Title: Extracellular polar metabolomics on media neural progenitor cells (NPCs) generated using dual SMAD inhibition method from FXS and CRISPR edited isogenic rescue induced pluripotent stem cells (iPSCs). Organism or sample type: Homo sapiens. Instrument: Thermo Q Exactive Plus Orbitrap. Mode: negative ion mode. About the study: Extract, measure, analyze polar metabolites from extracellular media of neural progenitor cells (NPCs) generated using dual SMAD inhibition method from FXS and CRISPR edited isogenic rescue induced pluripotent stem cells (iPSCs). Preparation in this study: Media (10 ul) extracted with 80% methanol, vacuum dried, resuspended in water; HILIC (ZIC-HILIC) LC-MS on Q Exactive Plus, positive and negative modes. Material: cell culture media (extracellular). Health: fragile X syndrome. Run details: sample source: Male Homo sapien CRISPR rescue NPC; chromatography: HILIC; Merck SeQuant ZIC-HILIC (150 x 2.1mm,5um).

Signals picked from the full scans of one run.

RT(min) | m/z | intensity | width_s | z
1.55 | 131.035 | 8.2e5 | 6 | -
1.55 | 190.061 | 7.6e4 | 22 | -
1.55 | 168.049 | 7.3e4 | 30 | -
1.55 | 106.048 | 6.8e4 | 7 | -
1.55 | 204.052 | 6.7e4 | 10 | -
1.55 | 197.082 | 6.4e4 | 10 | -
1.55 | 167.045 | 6.4e4 | 35 | -
1.60 | 179.034 | 7.2e4 | 36 | -
1.60 | 170.081 | 7.1e4 | 45 | -
1.60 | 181.061 | 6.3e4 | 14 | -
1.62 | 156.943 | 1.3e5 | 79 | -
1.62 | 111.044 | 6.9e4 | 40 | -
1.65 | 131.035 | 7.3e5 | 6 | -
1.67 | 174.961 | 7.1e4 | 39 | -
1.67 | 90.970 | 6.1e4 | 9 | -
1.70 | 109.028 | 9.9e4 | 79 | -
1.70 | 149.071 | 8.4e4 | 16 | -
1.77 | 141.029 | 8.0e4 | 12 | -
1.77 | 148.039 | 8.0e4 | 7 | -
1.77 | 153.066 | 7.1e4 | 22 | -
1.77 | 219.088 | 6.5e4 | 10 | -
1.77 | 423.156 | 8.4e4 | 10 | -
1.79 | 147.030 | 1.6e5 | 14 | -
1.79 | 140.045 | 1.2e5 | 35 | -
1.79 | 115.029 | 1.1e5 | 13 | -
1.79 | 146.046 | 1.1e5 | 6 | -
1.79 | 137.071 | 1.1e5 | 62 | -
1.79 | 201.089 | 1.0e5 | 25 | -
1.79 | 187.073 | 9.6e4 | 7 | -
1.79 | 158.054 | 9.2e4 | 33 | -
1.79 | 144.019 | 9.0e4 | 23 | -
1.79 | 433.140 | 8.6e4 | 12 | 2
1.79 | 123.066 | 8.5e4 | 12 | -
1.79 | 204.052 | 8.3e4 | 12 | -
1.79 | 93.044 | 8.3e4 | 12 | -
1.79 | 121.059 | 8.1e4 | 26 | -
1.79 | 103.002 | 8.0e4 | 13 | -
1.79 | 164.057 | 7.9e4 | 7 | -
1.79 | 154.061 | 7.8e4 | 12 | -
1.79 | 186.041 | 7.8e4 | 9 | -
